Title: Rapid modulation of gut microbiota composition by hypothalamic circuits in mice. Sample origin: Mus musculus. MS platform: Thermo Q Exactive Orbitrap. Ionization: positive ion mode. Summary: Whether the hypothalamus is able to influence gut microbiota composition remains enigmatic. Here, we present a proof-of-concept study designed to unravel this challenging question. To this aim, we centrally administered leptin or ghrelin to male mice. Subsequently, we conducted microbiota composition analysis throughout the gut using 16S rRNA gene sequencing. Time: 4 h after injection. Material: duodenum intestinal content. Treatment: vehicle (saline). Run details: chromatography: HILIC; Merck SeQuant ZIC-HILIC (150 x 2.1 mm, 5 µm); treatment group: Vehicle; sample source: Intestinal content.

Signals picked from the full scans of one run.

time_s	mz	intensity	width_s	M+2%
474	138.0912	4.2e5	13	-
474	498.3276	4.1e5	16	-
474	546.3283	3.6e5	13	-
474	120.0807	3.1e5	16	-
474	121.0648	1.4e5	20	-
474	403.2546	1.0e5	26	-
474	270.1332	9.9e4	42	-
474	83.0690	7.8e4	33	-
474	111.0552	7.2e4	52	-
474	168.1229	7.1e4	55	-
474	109.0223	7.1e4	59	-
474	112.0757	6.4e4	55	-
474	86.0945	5.6e4	33	-
474	107.0603	5.4e4	20	-
478	182.9850	8.2e5	62	-
478	141.1134	4.7e5	55	-
478	64.0160	3.4e5	46	-
478	124.0757	3.4e5	16	-
478	105.0423	2.6e5	56	-
478	350.2068	2.1e5	33	-
478	155.0813	1.8e5	13	-
478	79.9898	1.3e5	62	-
478	86.0962	1.2e5	16	-
478	122.0270	9.1e4	59	-
478	130.0611	7.5e4	52	-
478	81.0642	5.8e4	131	-
478	138.9953	5.3e4	39	-
481	512.3439	1.7e6	13	-
481	334.1789	9.9e5	13	-
481	146.1175	9.0e5	16	-
481	445.3015	2.6e5	20	-
481	472.3127	1.7e5	16	-
481	314.2433	1.2e5	13	-
481	556.3695	1.1e5	29	-
481	184.9855	9.4e4	23	-
481	197.0007	9.3e4	49	-
481	487.3120	8.2e4	13	-
481	154.9901	6.7e4	16	-
481	571.3811	6.3e4	26	-
481	95.0563	4.6e4	23	-
